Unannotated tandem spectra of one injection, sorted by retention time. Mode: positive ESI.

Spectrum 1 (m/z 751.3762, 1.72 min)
• 751.370  999
• 301.186  160
• 544.278  149
• 592.739  142
• 283.181  131
• 706.334  131
• 452.109  118
• 130.082  116
• 334.174  116
• 684.921  111
• 284.114  108
• 374.159  108
• 482.098  108
• 594.474  108
• 606.294  108
• 255.140  106
• 339.041  106
• 380.154  103
• 573.077  98
• 224.069  95
• 458.195  95
• 564.059  93
• 225.865  90
• 380.784  90
• 630.300  90
• 689.945  90
• 734.365  90
• 244.165  88
• 317.110  88
• 707.126  88
• 197.012  85
• 303.132  85
• 568.608  85
• 657.121  85
• 711.969  85
• 749.310  85

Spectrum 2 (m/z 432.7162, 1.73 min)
• 280.119  999
• 234.112  394
• 262.108  258
• 281.120  256
• 143.117  228
• 129.101  130
• 263.106  127
• 151.087  126
• 144.079  118
• 244.097  105
• 143.084  100
• 166.085  97
• 366.154  95
• 217.113  92
• 126.056  89
• 412.159  86
• 216.106  83
• 178.085  81
• 318.128  75
• 240.133  72
• 171.072  67
• 303.174  67
• 189.132  64
• 134.052  63
• 262.076  63
• 261.144  59
• 193.862  58
• 318.397  58
• 242.119  57
• 409.245  57
• 418.669  56
• 252.125  55
• 334.121  55
• 128.061  51
• 187.105  51
• 353.012  51

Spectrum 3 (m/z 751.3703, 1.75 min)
• 751.378  999
• 301.190  317
• 405.048  184
• 227.156  146
• 539.189  146
• 242.096  144
• 353.164  138
• 441.035  135
• 354.181  127
• 224.068  125
• 699.418  125
• 705.977  122
• 325.200  119
• 384.177  119
• 287.998  116
• 129.049  114
• 270.144  114
• 649.293  114
• 558.346  111
• 469.278  108
• 623.097  108
• 318.980  106
• 352.179  106
• 748.034  106
• 222.879  103
• 310.117  103
• 517.203  103
• 685.252  103
• 476.702  100
• 648.931  100
• 406.203  97
• 570.293  97
• 674.963  95
• 153.061  92
• 516.993  92
• 547.723  92

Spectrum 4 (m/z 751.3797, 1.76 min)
• 751.372  999
• 380.156  248
• 301.190  228
• 129.051  208
• 390.222  156
• 423.193  156
• 280.977  139
• 414.446  132
• 138.057  130
• 472.201  125
• 567.205  123
• 658.159  116
• 511.095  114
• 204.085  107
• 470.298  101
• 435.354  98
• 520.136  98
• 167.081  96
• 320.095  96
• 540.026  96
• 626.962  96
• 244.157  94
• 267.135  94
• 434.193  94
• 553.244  94
• 339.112  92
• 226.083  83
• 283.136  83
• 542.024  83
• 668.979  83
• 250.103  80
• 284.110  80
• 406.065  80
• 606.226  80
• 283.722  78
• 311.119  78

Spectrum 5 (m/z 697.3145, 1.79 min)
• 280.117  999
• 697.322  305
• 311.176  281
• 97.027  276
• 133.045  184
• 252.078  174
• 683.799  163
• 594.234  160
• 676.252  160
• 285.170  152
• 189.073  150
• 298.122  150
• 226.120  147
• 196.097  139
• 373.174  137
• 186.120  134
• 346.121  131
• 295.101  124
• 330.678  118
• 413.172  118
• 225.118  116
• 231.033  116
• 234.113  116
• 281.117  116
• 351.014  116
• 323.138  113
• 463.046  113
• 325.942  110
• 100.075  108
• 234.092  108
• 453.892  105
• 198.128  103
• 413.013  103
• 475.058  103
• 636.694  103
• 156.070  100

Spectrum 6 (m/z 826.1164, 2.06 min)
• 622.028  999
• 188.071  528
• 205.098  198
• 623.043  104
• 189.071  73
• 540.004  51
• 280.114  47
• 268.161  45
• 698.837  44
• 389.158  41
• 97.026  38
• 696.678  38
• 98.033  38
• 460.089  37
• 479.981  37
• 472.855  35
• 335.051  34
• 647.053  34
• 462.718  33
• 616.652  31
• 207.098  30
• 244.091  30
• 622.140  30
• 112.047  28
• 412.198  28
• 739.026  28
• 776.312  28
• 412.153  28
• 388.963  27
• 227.081  26
• 416.977  26
• 476.970  26
• 632.172  25
• 713.943  25
• 226.085  24
• 229.069  24

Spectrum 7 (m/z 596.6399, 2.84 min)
• 201.127  999
• 173.128  704
• 244.129  506
• 263.136  295
• 245.130  242
• 86.097  225
• 147.075  221
• 485.236  209
• 408.206  207
• 173.083  197
• 541.286  197
• 476.756  195
• 261.121  176
• 226.120  174
• 143.115  172
• 136.073  164
• 467.233  162
• 217.136  154
• 441.240  151
• 131.063  143
• 394.079  143
• 227.103  141
• 86.058  135
• 505.287  135
• 353.698  133
• 464.227  131
• 110.068  127
• 317.146  123
• 137.081  121
• 291.136  121
• 378.194  117
• 564.776  117
• 183.143  115
• 590.695  115
• 236.116  113
• 167.084  111

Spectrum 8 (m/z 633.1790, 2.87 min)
• 633.179  999
• 331.098  168
• 303.091  73
• 483.110  64
• 325.070  38
• 332.105  30
• 86.096  23
• 304.090  21
• 377.055  21
• 359.040  20
• 136.074  17
• 484.107  17
• 395.070  16
• 322.067  13
• 401.080  13
• 153.024  13
• 436.225  12
• 284.127  12
• 197.127  12
• 629.957  12
• 316.070  11
• 338.051  11
• 625.334  10
• 631.162  10
• 210.089  10
• 233.156  10
• 503.084  10
• 413.234  10
• 378.055  10
• 436.969  10
• 487.113  10
• 175.000  9
• 228.133  9
• 468.279  9
• 477.149  9
• 500.292  9

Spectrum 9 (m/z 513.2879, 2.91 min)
• 245.119  999
• 342.180  568
• 217.136  444
• 120.079  431
• 455.266  420
• 171.151  345
• 292.169  331
• 472.293  326
• 195.113  296
• 129.103  283
• 209.096  283
• 268.168  267
• 343.185  256
• 233.163  242
• 375.234  232
• 456.259  226
• 185.097  213
• 167.119  199
• 199.145  197
• 86.097  194
• 421.262  191
• 172.143  180
• 131.008  170
• 229.155  170
• 368.147  167
• 306.169  164
• 355.161  159
• 234.137  156
• 197.116  154
• 246.118  140
• 228.125  137
• 278.166  137
• 279.978  137
• 399.214  137
• 489.776  137
• 160.097  129

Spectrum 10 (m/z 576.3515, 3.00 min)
• 404.727  999
• 231.172  820
• 302.151  554
• 405.230  419
• 86.095  406
• 283.181  365
• 390.741  313
• 155.082  310
• 173.125  264
• 136.077  259
• 356.701  254
• 410.261  246
• 448.276  230
• 391.227  225
• 461.264  212
• 393.225  205
• 342.201  186
• 573.331  179
• 441.303  176
• 320.853  168
• 290.273  158
• 485.011  158
• 211.149  155
• 223.148  155
• 403.709  153
• 447.273  148
• 115.089  145
• 540.725  142
• 467.267  140
• 271.179  137
• 303.162  137
• 355.191  135
• 253.096  132
• 246.148  129
• 507.215  129
• 139.080  127

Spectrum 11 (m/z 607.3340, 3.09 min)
• 230.113  999
• 337.223  309
• 136.076  188
• 213.087  158
• 365.216  132
• 213.161  130
• 366.222  99
• 594.327  86
• 408.183  81
• 217.137  77
• 231.118  70
• 86.095  69
• 376.224  67
• 261.121  67
• 338.222  67
• 183.149  66
• 595.329  63
• 185.165  60
• 133.058  59
• 155.079  52
• 399.203  52
• 581.343  45
• 245.127  42
• 478.277  41
• 240.171  39
• 473.272  35
• 269.160  32
• 211.142  31
• 450.309  31
• 562.271  31
• 528.280  31
• 232.116  29
• 233.129  29
• 246.133  29
• 386.211  27
• 185.091  26

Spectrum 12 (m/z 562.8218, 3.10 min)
• 171.150  999
• 344.183  901
• 245.130  799
• 227.101  734
• 455.260  657
• 342.182  498
• 199.109  438
• 472.286  335
• 118.085  254
• 326.169  247
• 292.163  245
• 199.146  233
• 229.114  222
• 486.265  220
• 358.214  216
• 345.195  191
• 343.179  189
• 84.046  184
• 120.081  170
• 247.132  170
• 136.069  155
• 278.167  150
• 86.100  146
• 340.696  146
• 197.128  142
• 427.267  133
• 319.191  132
• 275.170  123
• 255.141  119
• 555.344  119
• 208.117  114
• 338.135  114
• 359.215  106
• 538.297  106
• 211.140  105
• 149.077  103

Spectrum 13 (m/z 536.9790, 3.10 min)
• 86.097  999
• 159.090  526
• 101.069  517
• 315.145  474
• 132.103  360
• 298.116  324
• 242.152  307
• 130.064  239
• 231.170  235
• 143.118  200
• 327.210  183
• 297.147  170
• 414.213  168
• 414.242  149
• 359.224  134
• 280.143  126
• 355.237  126
• 187.087  123
• 415.210  121
• 278.178  119
• 300.682  118
• 208.099  103
• 412.242  101
• 325.136  100
• 448.200  98
• 426.178  96
• 431.933  96
• 303.699  95
• 346.226  95
• 131.116  92
• 227.120  92
• 311.989  92
• 292.215  88
• 200.134  87
• 215.122  87
• 453.183  87

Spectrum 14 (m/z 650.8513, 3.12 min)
• 230.113  999
• 201.124  265
• 300.192  233
• 337.224  217
• 365.220  154
• 594.324  150
• 609.343  147
• 231.115  93
• 213.088  88
• 173.128  76
• 301.195  70
• 183.150  70
• 463.253  66
• 217.133  49
• 560.307  47
• 595.333  47
• 133.059  44
• 610.346  43
• 581.352  41
• 202.126  40
• 235.144  35
• 136.074  35
• 408.193  34
• 366.220  34
• 245.132  33
• 252.136  31
• 338.226  30
• 512.284  29
• 399.197  28
• 120.081  26
• 400.205  25
• 562.270  23
• 582.348  22
• 440.250  21
• 544.304  21

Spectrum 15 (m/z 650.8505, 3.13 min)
• 230.113  999
• 201.124  283
• 300.191  213
• 337.222  177
• 365.217  157
• 594.322  121
• 609.344  94
• 173.129  92
• 213.085  88
• 217.135  63
• 231.117  63
• 183.148  57
• 301.194  55
• 581.345  54
• 595.325  53
• 133.059  50
• 399.205  47
• 202.127  42
• 463.261  39
• 155.081  38
• 136.077  37
• 484.294  36
• 261.124  33
• 115.088  29
• 338.220  29
• 610.328  28
• 252.135  26
• 255.173  26
• 366.217  26
• 446.245  26
• 245.134  26
• 560.303  24
• 233.128  23
• 507.265  22
• 582.347  21
• 120.083  21

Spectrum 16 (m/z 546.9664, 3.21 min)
• 244.128  999
• 136.077  416
• 86.095  356
• 299.134  280
• 183.146  216
• 245.129  210
• 337.226  174
• 258.117  150
• 147.076  148
• 281.125  148
• 213.156  144
• 120.084  140
• 412.726  136
• 217.132  132
• 211.140  131
• 310.149  129
• 366.211  123
• 454.202  123
• 330.188  119
• 443.225  119
• 318.160  117
• 399.206  117
• 303.165  115
• 252.101  112
• 502.267  110
• 480.168  108
• 143.117  104
• 227.177  98
• 381.220  97
• 282.118  95
• 388.200  95
• 230.154  93
• 408.192  93
• 382.978  91
• 479.280  91
• 235.133  89

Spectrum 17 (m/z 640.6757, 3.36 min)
• 136.075  999
• 181.096  381
• 292.130  367
• 275.104  125
• 421.171  103
• 231.172  97
• 640.673  96
• 147.042  87
• 137.080  77
• 86.097  64
• 182.103  64
• 202.084  60
• 258.106  51
• 169.134  43
• 264.136  42
• 120.079  41
• 230.110  40
• 241.087  39
• 566.814  37
• 525.924  34
• 635.343  34
• 484.573  31
• 610.331  31
• 580.310  30

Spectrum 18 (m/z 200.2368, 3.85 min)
• 200.235  999
• 116.144  374
• 190.963  92
• 88.970  59
• 140.961  58
• 91.053  57
• 111.080  57
• 145.951  57
• 114.126  56
• 115.959  55
• 156.064  51
• 92.059  50
• 176.981  50
• 141.963  49
• 192.885  49
• 86.098  48
• 77.038  47
• 146.041  47
• 159.035  46
• 84.957  45
• 130.897  43
• 86.949  42
• 98.985  40
• 193.039  40
• 79.053  39
• 150.980  38
• 167.061  37

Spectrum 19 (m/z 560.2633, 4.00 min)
• 560.263  999
• 557.238  37
• 515.267  25
• 554.256  18
• 337.263  18
• 147.073  17
• 240.129  17
• 504.201  17
• 366.932  16
• 558.236  16
• 290.930  16
• 129.101  15
• 172.983  15
• 365.097  15
• 427.258  15
• 558.201  14
• 434.716  14
• 509.839  14
• 519.195  14
• 443.222  13
• 210.163  13
• 502.702  12
• 247.059  11
• 403.165  11
• 121.943  11
• 516.200  11
• 431.281  10
• 180.974  10
• 407.186  10
• 410.141  10
• 184.090  9
• 196.096  9
• 404.057  8
• 498.315  8
• 319.240  7
• 335.236  7

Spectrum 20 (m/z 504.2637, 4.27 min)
• 504.263  999
• 486.253  256
• 191.112  85
• 406.008  64
• 425.945  64
• 252.972  63
• 232.902  60
• 190.999  59
• 375.127  59
• 410.860  59
• 314.938  52
• 362.902  52
• 212.973  51
• 436.701  51
• 468.229  49
• 97.097  48
• 458.269  48
• 391.044  47
• 462.167  47
• 199.180  44
• 424.238  44
• 393.154  43
• 365.789  41
• 354.274  36
• 220.126  35
• 256.221  35
• 485.542  35
• 396.831  31
• 148.081  28
• 461.905  28

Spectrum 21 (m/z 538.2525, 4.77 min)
• 538.250  999
• 520.250  227
• 502.229  220
• 521.248  131
• 104.112  89
• 502.185  80
• 525.651  74
• 369.067  70
• 522.234  65
• 214.913  61
• 270.168  61
• 415.178  57
• 535.349  56
• 342.900  55
• 244.880  54
• 416.936  52
• 145.008  51
• 261.997  50
• 454.798  50
• 86.099  48
• 320.992  48
• 351.162  48
• 194.928  46
• 283.887  45
• 300.051  45
• 279.144  43
• 401.317  43
• 350.100  42
• 451.290  42
• 388.897  41
• 411.142  41
• 360.852  40
• 523.247  40
• 385.047  38
• 459.135  38
• 499.767  34

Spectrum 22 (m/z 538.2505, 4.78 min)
• 538.251  999
• 262.921  126
• 520.247  107
• 221.072  95
• 502.223  95
• 503.226  79
• 221.119  76
• 250.936  73
• 365.874  73
• 184.078  69
• 100.949  64
• 209.016  62
• 359.053  60
• 438.952  59
• 522.236  59
• 152.888  57
• 517.675  57
• 120.955  56
• 310.844  54
• 402.978  51
• 386.852  50
• 240.130  48
• 388.943  48
• 521.243  47
• 400.855  44
• 312.997  42
• 381.948  42
• 376.943  38
• 433.181  38
• 431.921  37
• 376.202  31

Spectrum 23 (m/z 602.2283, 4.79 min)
• 544.268  999
• 545.262  328
• 578.235  109
• 544.173  84
• 503.912  78
• 445.732  75
• 518.098  73
• 409.822  68
• 120.988  65
• 178.061  62
• 298.025  60
• 373.187  60
• 542.964  58
• 129.100  57
• 213.026  55
• 158.965  54
• 297.214  54
• 326.142  54
• 483.946  54
• 522.927  54
• 546.263  54
• 251.167  52
• 530.261  52
• 547.989  52
• 579.278  52
• 210.121  50
• 342.886  49
• 377.976  49
• 321.888  47
• 488.830  47
• 458.793  45
• 244.148  44
• 323.135  44
• 547.537  44
• 217.043  42
• 240.881  41

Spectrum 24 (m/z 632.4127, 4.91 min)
• 355.264  999
• 356.264  313
• 431.277  294
• 373.272  269
• 465.251  248
• 447.242  118
• 432.280  65
• 357.273  55
• 466.254  51
• 429.230  49
• 448.247  49
• 374.275  46
• 337.248  45
• 483.257  38
• 213.165  34
• 410.767  34
• 419.260  31
• 410.252  29
• 449.242  26
• 199.149  25
• 259.168  25
• 428.266  23
• 245.153  22

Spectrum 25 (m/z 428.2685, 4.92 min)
• 355.263  999
• 356.266  270
• 373.275  95
• 337.253  50
• 411.222  49
• 245.154  45
• 213.162  40
• 147.117  39
• 357.269  38
• 159.116  31
• 393.212  29
• 261.186  26
• 319.243  26
• 181.120  25
• 227.183  24
• 199.147  24
• 207.139  23

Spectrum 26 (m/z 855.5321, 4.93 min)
• 855.529  999
• 465.257  577
• 447.245  498
• 453.262  199
• 431.270  190
• 483.268  161
• 448.252  147
• 466.260  99
• 432.289  97
• 463.246  90
• 455.273  85
• 733.432  85
• 704.304  83
• 457.763  78
• 651.392  77
• 346.103  70
• 479.692  70
• 767.055  70
• 651.878  69
• 339.190  67
• 129.102  64
• 733.830  63
• 653.547  61
• 226.155  59
• 375.117  59
• 347.167  58
• 416.224  58
• 748.401  58
• 517.225  55
• 594.233  54
• 773.411  54
• 852.329  54
• 649.331  51
• 742.162  51
• 110.071  50
• 317.158  50

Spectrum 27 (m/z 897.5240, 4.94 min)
• 489.236  999
• 490.237  322
• 491.233  303
• 431.270  157
• 453.259  92
• 492.235  60
• 862.553  42
• 861.542  37
• 388.739  35
• 533.314  31
• 183.143  28
• 327.127  28
• 496.305  27
• 489.178  27
• 85.087  26
• 103.057  26
• 574.230  26
• 856.517  26
• 260.137  26
• 432.286  26
• 759.126  26
• 400.211  25
• 355.269  24
• 472.299  23
• 200.144  23
• 219.087  23
• 287.158  23
• 433.286  23
• 630.332  23
• 669.313  23
• 743.146  22
• 473.230  21
• 489.116  21
• 598.863  21
• 277.198  20
• 495.245  20

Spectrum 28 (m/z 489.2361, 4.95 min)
• 453.260  999
• 447.241  798
• 80.947  657
• 431.276  650
• 465.258  557
• 82.945  449
• 429.222  323
• 433.246  259
• 483.261  212
• 432.276  208
• 157.011  157
• 489.231  146
• 185.133  144
• 411.280  144
• 379.682  139
• 411.219  139
• 430.235  139
• 369.063  124
• 199.840  122
• 241.188  122
• 467.261  119
• 451.219  117
• 484.307  113
• 121.955  108
• 157.105  108
• 209.132  108
• 159.121  106
• 220.026  106
• 227.143  106
• 393.223  106
• 438.182  106
• 97.011  102
• 355.273  99
• 391.185  97
• 449.285  97
• 183.119  95

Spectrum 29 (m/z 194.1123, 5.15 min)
• 135.044  999
• 107.049  323
• 108.050  201
• 135.005  65
• 176.148  65
• 181.895  63
• 82.932  59
• 131.994  59
• 150.909  50
• 118.940  47

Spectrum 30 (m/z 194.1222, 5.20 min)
• 135.044  999
• 107.048  550
• 98.063  148
• 107.022  112
• 148.079  108
• 118.921  106
• 79.053  85
• 109.100  80
• 169.981  80
• 149.107  78
• 134.024  76
• 149.155  76
• 194.120  76
• 92.058  74
• 175.117  66
• 143.023  53
• 117.936  49

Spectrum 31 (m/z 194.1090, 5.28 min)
• 135.043  999
• 107.048  729
• 136.046  208
• 165.107  152
• 119.085  112
• 140.951  103
• 84.960  101
• 133.975  98
• 154.936  83
• 106.965  74
• 150.050  74
• 174.124  74
• 154.070  72
• 152.931  69
• 192.130  63

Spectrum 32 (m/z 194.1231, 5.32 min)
• 135.044  999
• 107.048  415
• 134.013  123
• 194.121  109
• 84.080  85
• 108.072  84
• 84.957  73
• 98.987  69
• 129.067  69
• 130.886  69
• 81.069  66
• 105.063  64
• 170.905  45

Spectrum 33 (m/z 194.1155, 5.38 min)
• 135.043  999
• 107.050  517
• 163.026  97
• 178.137  95
• 99.985  92
• 108.053  88
• 123.964  86
• 194.114  82
• 100.938  80
• 84.958  78
• 99.926  72
• 77.037  71
• 125.966  71
• 115.007  65
• 132.966  65
• 117.159  53

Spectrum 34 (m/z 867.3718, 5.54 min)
• 453.169  999
• 454.172  310
• 455.169  119
• 456.167  27
• 409.244  26
• 695.081  22
• 674.851  21
• 175.952  20
• 453.927  20
• 741.808  20

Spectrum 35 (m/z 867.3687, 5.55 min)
• 453.168  999
• 454.168  266
• 455.175  172
• 454.217  39
• 384.844  37
• 437.192  35
• 626.768  34
• 785.399  33
• 197.130  31
• 624.907  31
• 435.233  30
• 120.080  30
• 764.937  30
• 712.054  28
• 553.098  27
• 110.074  26
• 576.809  26
• 388.871  26
• 678.991  25
• 90.975  24
• 170.118  24
• 245.052  24
• 456.166  24
• 590.805  24
• 618.654  24
• 742.097  24
• 209.091  24
• 662.167  24
• 818.442  24
• 129.099  23
• 602.704  23
• 706.407  23
• 712.398  23
• 449.884  23
• 680.348  23
• 781.321  23

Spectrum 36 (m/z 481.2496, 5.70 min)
• 435.248  999
• 219.150  187
• 405.722  155
• 416.927  147
• 239.954  134
• 326.893  129
• 80.949  107
• 273.075  107
• 430.159  107
• 300.920  104
• 437.256  102
• 417.226  96
• 210.956  94
• 186.908  88
• 272.970  88
• 433.248  88
• 266.132  86
• 324.041  78
• 463.201  78
• 220.928  75
• 443.165  72
• 409.215  70
• 206.931  67
• 279.010  56
• 264.167  54

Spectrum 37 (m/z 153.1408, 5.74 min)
• 153.138  999
• 96.081  203
• 125.103  137
• 99.088  125
• 111.092  103
• 116.060  87
• 125.006  75
• 111.060  72
• 118.922  72
• 96.895  70
• 136.049  62

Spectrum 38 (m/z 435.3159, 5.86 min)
• 128.956  999
• 337.061  931
• 219.138  880
• 238.856  880
• 294.148  863
• 288.850  728
• 262.903  711
• 222.990  694
• 303.119  677
• 234.902  660
• 304.030  660
• 330.399  643
• 98.061  626
• 324.809  626
• 333.805  626
• 269.118  610
• 248.903  576
• 258.879  576
• 242.959  559
• 396.180  542
• 187.114  508
• 371.073  491
• 180.084  423
• 126.054  356

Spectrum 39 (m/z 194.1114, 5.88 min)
• 135.043  999
• 107.049  901
• 109.055  242
• 91.055  129
• 136.053  127
• 152.945  115
• 115.053  105
• 147.116  93
• 106.972  84
• 79.054  48

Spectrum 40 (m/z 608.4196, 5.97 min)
• 357.279  999
• 358.282  236
• 431.243  211
• 449.260  191
• 467.270  135
• 450.260  76
• 195.138  56
• 135.115  52
• 412.275  49
• 432.249  45
• 175.151  35
• 359.287  28
• 608.422  27
• 321.259  27
• 247.175  25
• 412.777  24
• 403.271  22
• 203.184  21
• 183.141  20
• 395.226  20

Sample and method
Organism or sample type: Cutibacterium acnes
Acquired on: maXis
Strain: Propionibacterium acnes HL013PA1
Time: 72 h anaerobic incubation
Extract: methanol
Material: bacterial culture
Medium: fecal culture medium with bile salts
Method: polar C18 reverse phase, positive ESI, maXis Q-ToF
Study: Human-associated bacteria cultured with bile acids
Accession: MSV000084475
